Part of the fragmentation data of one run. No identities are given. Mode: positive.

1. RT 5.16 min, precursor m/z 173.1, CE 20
MAJOR [20-100%] at m/z 159.1 / 95.1 / 91.1 / 87.0 / 72.1 / 67.1.

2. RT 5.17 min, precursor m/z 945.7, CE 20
MAJOR [20-100%] at m/z 497.4 / 496.3.
MINOR [0-20%] at m/z 945.7 / 498.4 / 494.3 / 133.1 / 89.1.

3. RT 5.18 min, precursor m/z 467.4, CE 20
MAJOR [20-100%] at m/z 450.3 / 432.3 / 415.3 / 414.3 / 184.1 / 104.1.
MINOR [0-20%] at m/z 451.3 / 433.3 / 339.3 / 301.1.

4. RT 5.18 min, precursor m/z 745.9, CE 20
MAJOR [20-100%] at m/z 301.1 / 191.1 / 177.1 / 147.1 / 133.1 / 103.1 / 101.1 / 89.1 / 87.0.
MINOR [0-20%] at m/z 205.2 / 129.1 / 87.1 / 73.1.

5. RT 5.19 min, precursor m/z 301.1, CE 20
MAJOR [20-100%] at m/z 301.1 / 255.1.

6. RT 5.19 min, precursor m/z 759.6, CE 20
MAJOR [20-100%] at m/z 759.6 / 184.1 / 133.1 / 103.1 / 89.1.
MINOR [0-20%] at m/z 757.6 / 249.2 / 205.1 / 191.1 / 177.1 / 159.1 / 147.1 / 145.1 / 129.1 / 117.1 / 115.1 / 87.1 / 73.0.

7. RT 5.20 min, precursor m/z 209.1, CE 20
MAJOR [20-100%] at m/z 105.0 / 87.0.

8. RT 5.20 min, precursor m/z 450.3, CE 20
MAJOR [20-100%] at m/z 432.3 / 415.3 / 414.3.
MINOR [0-20%] at m/z 450.3 / 433.3 / 416.3 / 340.3 / 339.3 / 321.3 / 237.2 / 215.2 / 201.2 / 175.2 / 161.1 / 158.1 / 95.1 / 76.0.

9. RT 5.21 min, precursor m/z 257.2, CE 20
MAJOR [20-100%] at m/z 147.1 / 130.1 / 84.0 / 83.1.
MINOR [0-20%] at m/z 257.2 / 129.1 / 111.1.

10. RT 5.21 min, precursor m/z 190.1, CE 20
MAJOR [20-100%] at m/z 162.1 / 144.0 / 137.1 / 109.1 / 95.1 / 93.1 / 67.1.
MINOR [0-20%] at m/z 190.1 / 155.1 / 138.1 / 119.1 / 96.1 / 91.1 / 71.1 / 69.0.

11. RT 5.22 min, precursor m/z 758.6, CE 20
MAJOR [20-100%] at m/z 758.6 / 184.1 / 89.1.
MINOR [0-20%] at m/z 756.6 / 205.2 / 191.1 / 185.1 / 177.1 / 161.1 / 159.1 / 147.1 / 145.1 / 133.1 / 117.1 / 103.1 / 101.1 / 101.1 / 87.0.

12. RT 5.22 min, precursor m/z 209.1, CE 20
MAJOR [20-100%] at m/z 105.0 / 87.0.

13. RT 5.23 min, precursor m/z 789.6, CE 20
MAJOR [20-100%] at m/z 787.6 / 786.6 / 191.1 / 184.1 / 177.1 / 147.1 / 133.1 / 115.1 / 103.1 / 101.1 / 89.1.
MINOR [0-20%] at m/z 161.1 / 159.1 / 145.1 / 117.1 / 101.1 / 87.1 / 87.0.

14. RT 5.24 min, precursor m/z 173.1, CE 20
MAJOR [20-100%] at m/z 137.1 / 95.1 / 87.0 / 72.1 / 67.1.

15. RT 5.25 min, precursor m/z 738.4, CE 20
MAJOR [20-100%] at m/z 147.1 / 133.1 / 103.1 / 101.1 / 89.1.
MINOR [0-20%] at m/z 191.1 / 177.1 / 145.1 / 129.1 / 117.1 / 101.1 / 87.1 / 87.0 / 85.1 / 73.0.

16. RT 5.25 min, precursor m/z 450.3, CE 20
MAJOR [20-100%] at m/z 432.3 / 415.3 / 414.3.
MINOR [0-20%] at m/z 450.3 / 433.3 / 416.3 / 340.3 / 339.3 / 321.3 / 237.2 / 215.2 / 201.2 / 175.2 / 161.1 / 158.1 / 135.1 / 95.1 / 76.0.

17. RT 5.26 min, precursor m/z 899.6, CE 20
MAJOR [20-100%] at m/z 899.7 / 451.3 / 450.3 / 433.3 / 432.3 / 414.3 / 133.1 / 89.1.
MINOR [0-20%] at m/z 627.5 / 496.4 / 415.3 / 205.1 / 177.1 / 147.1 / 103.1 / 87.1.

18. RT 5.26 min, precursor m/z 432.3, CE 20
MAJOR [20-100%] at m/z 415.3 / 415.2 / 414.3 / 339.3 / 135.1 / 119.1.
MINOR [0-20%] at m/z 432.3 / 76.0.

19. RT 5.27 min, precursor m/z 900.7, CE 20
MAJOR [20-100%] at m/z 900.6 / 627.5 / 496.4 / 451.3 / 450.3 / 433.3 / 432.3 / 414.3 / 133.1 / 89.1.
MINOR [0-20%] at m/z 415.3 / 191.1 / 147.1 / 103.1.

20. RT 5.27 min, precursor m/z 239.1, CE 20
MAJOR [20-100%] at m/z 203.1 / 193.1 / 185.1 / 179.1 / 145.1 / 105.0 / 101.1 / 99.0 / 85.0.
MINOR [0-20%] at m/z 103.0.

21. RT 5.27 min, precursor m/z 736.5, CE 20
MAJOR [20-100%] at m/z 191.1 / 177.1 / 147.1 / 133.1 / 103.1 / 89.1.
MINOR [0-20%] at m/z 733.7 / 205.1 / 159.1 / 145.1 / 129.1 / 117.1 / 101.1 / 101.1 / 87.1 / 87.0 / 73.1 / 73.0.

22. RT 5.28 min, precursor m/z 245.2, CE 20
MAJOR [20-100%] at m/z 130.1 / 84.0.
MINOR [0-20%] at m/z 69.1.

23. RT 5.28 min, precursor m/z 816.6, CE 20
MAJOR [20-100%] at m/z 520.3 / 496.3 / 205.2 / 191.1 / 177.1 / 153.1 / 147.1 / 133.1 / 117.1 / 103.1 / 101.1 / 89.1 / 87.1.
MINOR [0-20%] at m/z 159.1 / 101.1 / 73.1.

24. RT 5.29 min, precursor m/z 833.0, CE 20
MAJOR [20-100%] at m/z 301.1 / 205.2 / 191.1 / 177.1 / 161.1 / 159.1 / 147.1 / 145.1 / 133.1 / 131.1 / 117.1 / 115.1 / 103.1 / 101.1 / 101.1 / 89.1 / 73.0.

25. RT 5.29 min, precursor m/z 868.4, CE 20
MAJOR [20-100%] at m/z 496.3 / 205.1 / 191.1 / 177.1 / 159.1 / 147.1 / 133.1 / 103.1 / 89.1 / 73.0.

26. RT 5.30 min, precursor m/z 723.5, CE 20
MAJOR [20-100%] at m/z 191.1 / 177.1 / 147.1 / 133.1 / 103.1 / 89.1.
MINOR [0-20%] at m/z 205.1 / 145.1 / 129.1 / 117.1 / 101.1 / 101.1 / 87.1 / 87.0 / 85.1 / 73.0.

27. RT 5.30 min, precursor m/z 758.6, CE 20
MAJOR [20-100%] at m/z 758.6 / 184.1.
MINOR [0-20%] at m/z 756.6 / 756.2 / 755.9 / 205.1 / 191.1 / 185.1 / 177.1 / 161.1 / 159.1 / 147.1 / 133.1 / 131.1 / 103.1 / 101.1 / 89.1 / 87.1.

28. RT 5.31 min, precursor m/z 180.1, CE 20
MAJOR [20-100%] at m/z 105.0.
MINOR [0-20%] at m/z 106.0 / 95.1 / 77.0.

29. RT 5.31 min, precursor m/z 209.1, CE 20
MAJOR [20-100%] at m/z 119.0 / 105.0 / 87.0.
MINOR [0-20%] at m/z 77.0 / 73.0.

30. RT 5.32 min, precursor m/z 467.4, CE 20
MAJOR [20-100%] at m/z 450.3 / 432.3 / 415.3 / 414.3.
MINOR [0-20%] at m/z 451.3 / 433.3 / 416.3 / 340.3 / 339.3 / 321.3 / 201.2 / 184.1 / 175.2 / 161.1 / 158.1 / 104.1 / 76.0.

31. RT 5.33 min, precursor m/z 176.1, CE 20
MAJOR [20-100%] at m/z 176.1 / 159.1 / 87.0 / 72.1.
MINOR [0-20%] at m/z 130.1 / 87.0 / 74.0.

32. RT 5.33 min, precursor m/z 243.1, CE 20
MAJOR [20-100%] at m/z 147.1 / 130.1 / 84.0.
MINOR [0-20%] at m/z 129.1 / 101.1 / 83.1 / 71.1 / 69.1.

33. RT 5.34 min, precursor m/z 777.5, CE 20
MAJOR [20-100%] at m/z 191.1 / 184.1 / 147.1 / 133.1 / 103.1 / 89.1 / 87.1.
MINOR [0-20%] at m/z 777.6 / 235.2 / 205.2 / 177.1 / 161.1 / 145.1 / 117.1 / 115.1 / 101.1 / 101.1 / 87.0.

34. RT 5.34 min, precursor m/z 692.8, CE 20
MAJOR [20-100%] at m/z 245.2 / 243.1 / 191.1 / 177.1 / 147.1 / 133.1 / 103.1 / 89.1 / 87.0.
MINOR [0-20%] at m/z 235.2 / 101.1 / 101.1 / 87.1 / 85.1 / 73.1.

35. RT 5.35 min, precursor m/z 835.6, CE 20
MAJOR [20-100%] at m/z 191.1 / 184.1 / 177.1 / 159.1 / 147.1 / 133.1 / 103.1 / 101.1 / 89.1.
MINOR [0-20%] at m/z 833.0 / 145.1 / 131.1 / 129.1 / 117.1 / 101.1 / 87.1 / 87.0 / 73.1.

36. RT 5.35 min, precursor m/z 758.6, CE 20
MAJOR [20-100%] at m/z 758.6 / 184.1.
MINOR [0-20%] at m/z 758.2 / 756.6 / 756.2 / 755.9 / 191.1 / 185.1 / 177.1 / 159.1 / 147.1 / 145.1 / 133.1 / 129.1 / 117.1 / 103.1 / 101.1 / 89.1.

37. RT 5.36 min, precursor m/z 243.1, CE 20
MAJOR [20-100%] at m/z 130.1 / 129.1 / 84.0.
MINOR [0-20%] at m/z 147.1 / 131.1 / 114.1 / 101.1 / 99.1 / 83.1 / 71.1 / 69.1.

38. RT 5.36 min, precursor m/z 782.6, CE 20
MAJOR [20-100%] at m/z 782.6 / 184.1 / 147.1 / 133.1 / 103.1 / 89.1.
MINOR [0-20%] at m/z 780.6 / 333.2 / 191.1 / 177.1 / 159.1 / 145.1 / 131.1 / 117.1 / 101.1 / 87.1 / 87.0 / 73.0.

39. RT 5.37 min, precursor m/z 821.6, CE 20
MAJOR [20-100%] at m/z 524.4 / 191.1 / 177.1 / 147.1 / 133.1 / 103.1 / 101.1 / 101.1 / 89.1.
MINOR [0-20%] at m/z 522.4 / 520.4 / 205.2 / 161.1 / 159.1 / 117.1 / 115.1 / 87.1 / 87.0.

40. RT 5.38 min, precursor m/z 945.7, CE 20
MAJOR [20-100%] at m/z 497.4 / 496.3.
MINOR [0-20%] at m/z 945.7 / 498.4 / 494.3 / 450.3 / 133.1 / 89.1.

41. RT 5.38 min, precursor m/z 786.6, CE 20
MAJOR [20-100%] at m/z 786.6 / 784.6 / 184.1 / 147.1 / 133.1 / 103.1 / 89.1.
MINOR [0-20%] at m/z 783.6 / 205.1 / 191.1 / 185.1 / 177.1 / 161.1 / 129.1 / 117.1 / 101.1 / 87.1 / 87.0.

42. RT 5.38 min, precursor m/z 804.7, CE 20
MAJOR [20-100%] at m/z 191.1 / 184.1 / 177.1 / 147.1 / 133.1 / 131.1 / 103.1 / 101.1 / 89.1 / 87.1 / 87.0.
MINOR [0-20%] at m/z 804.6 / 249.2 / 235.2 / 205.2 / 129.1 / 117.1 / 101.1.

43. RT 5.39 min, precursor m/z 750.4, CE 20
MAJOR [20-100%] at m/z 301.1 / 147.1 / 133.1 / 103.1 / 89.1.
MINOR [0-20%] at m/z 750.4 / 302.1 / 299.1 / 191.1 / 177.1 / 159.1 / 145.1 / 129.1 / 117.1 / 101.1 / 87.1 / 87.0 / 73.0.

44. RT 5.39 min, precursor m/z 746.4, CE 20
MAJOR [20-100%] at m/z 301.1 / 191.1 / 177.1 / 147.1 / 133.1 / 103.1 / 101.1 / 89.1.
MINOR [0-20%] at m/z 299.1 / 205.2 / 184.1 / 159.1 / 129.1 / 117.1 / 101.1 / 87.1 / 87.0 / 85.1.

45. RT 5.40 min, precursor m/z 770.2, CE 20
MAJOR [20-100%] at m/z 191.1 / 177.1 / 147.1 / 133.1 / 103.1 / 89.1.
MINOR [0-20%] at m/z 768.0 / 319.1 / 235.2 / 205.2 / 184.1 / 159.1 / 145.1 / 129.1 / 101.1 / 101.1 / 87.1 / 87.0.

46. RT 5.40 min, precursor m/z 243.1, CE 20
MAJOR [20-100%] at m/z 147.1 / 130.1 / 84.0.
MINOR [0-20%] at m/z 131.1 / 129.1 / 114.1 / 102.1 / 101.1 / 99.1 / 97.1 / 83.1 / 71.1 / 69.1.

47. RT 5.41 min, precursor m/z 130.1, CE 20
MAJOR [20-100%] at m/z 86.1 / 84.0.

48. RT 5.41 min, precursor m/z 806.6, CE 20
MAJOR [20-100%] at m/z 806.6 / 191.1 / 184.1 / 177.1 / 147.1 / 133.1 / 103.1 / 101.1 / 89.1 / 87.1 / 87.0.
MINOR [0-20%] at m/z 235.2 / 205.1 / 145.1 / 129.1 / 117.1 / 101.1 / 73.0.

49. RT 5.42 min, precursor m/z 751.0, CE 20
MAJOR [20-100%] at m/z 301.1 / 147.1 / 133.1 / 103.1 / 89.1.
MINOR [0-20%] at m/z 748.5 / 302.1 / 299.1 / 205.1 / 191.1 / 177.1 / 159.1 / 129.1 / 117.1 / 101.1 / 101.1 / 87.1 / 87.0.

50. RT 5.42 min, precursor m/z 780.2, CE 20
MAJOR [20-100%] at m/z 780.6 / 191.1 / 184.1 / 177.1 / 147.1 / 133.1 / 103.1 / 89.1.
MINOR [0-20%] at m/z 235.2 / 205.1 / 161.1 / 145.1 / 129.1 / 117.1 / 101.1 / 101.1 / 87.1 / 87.0.

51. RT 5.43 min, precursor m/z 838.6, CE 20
MAJOR [20-100%] at m/z 191.1 / 177.1 / 147.1 / 133.1 / 117.1 / 103.1 / 89.1 / 87.1 / 87.0.
MINOR [0-20%] at m/z 836.6 / 159.1 / 145.1 / 131.1 / 129.1 / 101.1 / 101.1 / 73.1 / 73.0.

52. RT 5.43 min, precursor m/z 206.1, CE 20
MAJOR [20-100%] at m/z 153.1 / 125.1 / 111.0 / 105.0 / 97.1 / 87.0.

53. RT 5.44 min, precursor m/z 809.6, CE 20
MAJOR [20-100%] at m/z 809.6 / 807.6 / 806.6 / 184.1 / 147.1 / 133.1 / 103.1 / 89.1 / 87.1.
MINOR [0-20%] at m/z 496.3 / 191.1 / 177.1 / 159.1 / 145.1 / 117.1 / 115.1 / 101.1 / 87.0.

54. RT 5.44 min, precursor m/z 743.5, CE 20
MAJOR [20-100%] at m/z 191.1 / 184.1 / 147.1 / 133.1 / 103.1 / 101.1 / 89.1 / 87.0.
MINOR [0-20%] at m/z 741.2 / 249.2 / 205.1 / 177.1 / 161.1 / 145.1 / 129.1 / 117.1 / 115.1 / 73.0.

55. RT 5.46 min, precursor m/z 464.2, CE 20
MAJOR [20-100%] at m/z 450.3 / 432.3 / 414.3 / 288.2.
MINOR [0-20%] at m/z 464.2 / 433.3 / 427.2 / 415.3 / 339.3 / 321.3 / 289.2 / 251.1 / 209.1 / 203.1 / 201.2 / 184.1 / 158.1 / 76.0.

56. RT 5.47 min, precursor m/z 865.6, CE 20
MAJOR [20-100%] at m/z 865.4 / 191.1 / 177.1 / 159.1 / 147.1 / 133.1 / 131.1 / 117.1 / 103.1 / 101.1 / 89.1 / 87.1.
MINOR [0-20%] at m/z 866.0 / 865.2 / 145.1 / 129.1 / 85.1 / 73.1.

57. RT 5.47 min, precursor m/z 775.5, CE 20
MAJOR [20-100%] at m/z 191.1 / 177.1 / 147.1 / 133.1 / 103.1 / 101.1 / 89.1 / 87.1.
MINOR [0-20%] at m/z 775.5 / 205.2 / 184.1 / 145.1 / 131.1 / 129.1 / 117.1 / 101.1 / 87.0 / 73.1.

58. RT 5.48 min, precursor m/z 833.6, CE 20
MAJOR [20-100%] at m/z 833.6 / 833.4 / 205.1 / 191.1 / 184.1 / 177.1 / 159.1 / 147.1 / 133.1 / 103.1 / 101.1 / 89.1 / 87.1 / 87.0.
MINOR [0-20%] at m/z 145.1 / 131.1 / 129.1 / 101.1.

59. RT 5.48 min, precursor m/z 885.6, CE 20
MAJOR [20-100%] at m/z 885.6 / 883.6 / 496.3 / 191.1 / 177.1 / 161.1 / 159.1 / 147.1 / 145.1 / 133.1 / 129.1 / 115.1 / 103.1 / 101.1 / 101.1 / 89.1 / 87.1 / 87.0.

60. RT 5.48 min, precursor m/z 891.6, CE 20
MAJOR [20-100%] at m/z 891.8 / 891.2 / 496.3 / 191.1 / 177.1 / 161.1 / 147.1 / 133.1 / 131.1 / 129.1 / 115.1 / 103.1 / 101.1 / 101.1 / 89.1 / 87.1.
MINOR [0-20%] at m/z 891.6 / 87.0.

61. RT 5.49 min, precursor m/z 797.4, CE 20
MAJOR [20-100%] at m/z 496.3 / 191.1 / 177.1 / 147.1 / 133.1 / 103.1 / 89.1.
MINOR [0-20%] at m/z 794.6 / 497.4 / 205.1 / 184.1 / 159.1 / 129.1 / 117.1 / 101.1 / 101.1 / 87.1 / 87.0.

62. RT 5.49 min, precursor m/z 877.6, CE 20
MAJOR [20-100%] at m/z 877.6 / 450.3 / 191.1 / 177.1 / 147.1 / 133.1 / 131.1 / 115.1 / 103.1 / 101.1 / 101.1 / 89.1 / 87.1.
MINOR [0-20%] at m/z 145.1 / 87.0.

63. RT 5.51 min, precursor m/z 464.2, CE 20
MAJOR [20-100%] at m/z 464.2 / 432.3 / 414.3 / 288.2.
MINOR [0-20%] at m/z 450.3 / 433.3 / 415.3 / 409.2 / 339.3 / 321.3 / 290.2 / 289.2 / 251.1 / 209.1 / 203.1 / 184.1 / 137.1 / 76.0.

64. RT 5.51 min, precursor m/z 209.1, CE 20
MAJOR [20-100%] at m/z 103.0 / 87.0.

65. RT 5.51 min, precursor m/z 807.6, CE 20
MAJOR [20-100%] at m/z 807.6 / 191.1 / 184.1 / 177.1 / 147.1 / 133.1 / 103.1 / 89.1.
MINOR [0-20%] at m/z 496.3 / 161.1 / 159.1 / 131.1 / 117.1 / 101.1 / 101.1 / 99.1 / 87.1 / 87.0.

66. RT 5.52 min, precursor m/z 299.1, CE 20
MAJOR [20-100%] at m/z 299.1 / 255.1.
MINOR [0-20%] at m/z 271.1.

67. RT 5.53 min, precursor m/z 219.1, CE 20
MAJOR [20-100%] at m/z 116.1 / 99.0.

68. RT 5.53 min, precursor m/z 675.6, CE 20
MAJOR [20-100%] at m/z 675.6 / 184.1.
MINOR [0-20%] at m/z 673.5 / 191.1 / 185.1 / 177.1 / 147.1 / 133.1 / 103.1 / 101.1 / 89.1 / 87.1 / 87.0.

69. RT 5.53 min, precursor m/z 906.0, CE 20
MAJOR [20-100%] at m/z 906.2 / 903.4 / 627.5 / 496.3 / 191.1 / 177.1 / 147.1 / 145.1 / 133.1 / 117.1 / 115.1 / 103.1 / 101.1 / 101.1 / 89.1 / 87.1 / 87.0 / 73.1.

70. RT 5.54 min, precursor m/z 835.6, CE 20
MAJOR [20-100%] at m/z 835.6 / 833.6 / 524.4 / 191.1 / 184.1 / 177.1 / 147.1 / 133.1 / 117.1 / 103.1 / 89.1 / 87.1 / 87.0.
MINOR [0-20%] at m/z 833.0 / 520.3 / 161.1 / 145.1 / 101.1.

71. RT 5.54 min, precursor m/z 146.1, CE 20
MAJOR [20-100%] at m/z 86.1.
MINOR [0-20%] at m/z 146.1 / 87.1 / 87.0 / 84.1 / 69.0.

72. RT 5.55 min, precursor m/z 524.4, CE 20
MAJOR [20-100%] at m/z 524.4 / 522.4 / 184.1 / 104.1.
MINOR [0-20%] at m/z 506.4 / 504.4 / 185.1 / 105.1 / 86.1.

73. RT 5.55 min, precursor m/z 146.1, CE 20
MAJOR [20-100%] at m/z 86.1.
MINOR [0-20%] at m/z 146.1 / 104.1 / 87.1 / 87.0 / 84.1 / 69.0.

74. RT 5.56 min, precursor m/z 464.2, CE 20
MAJOR [20-100%] at m/z 464.2 / 289.2 / 288.2 / 203.1.
MINOR [0-20%] at m/z 450.3 / 432.3 / 414.3 / 339.3 / 290.2 / 204.1 / 184.1 / 137.1.

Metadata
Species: Homo sapiens
Mass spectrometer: Bruker Impact II QqTOF
Preparation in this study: Serum extracted with methanol and methyl tert-butyl ether, polar phase reconstituted in acetonitrile/water; HILIC (SeQuant ZIC-pHILIC) LC-MS/MS on Bruker Impact II QqTOF, data-dependent acquisition, positive mode.
Method: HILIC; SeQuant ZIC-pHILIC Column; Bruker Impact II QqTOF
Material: serum
Clinical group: decompensated NAFLD-related cirrhosis
Sample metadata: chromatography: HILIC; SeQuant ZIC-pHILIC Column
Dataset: Cirrhosis-related metabolomics study
Accession: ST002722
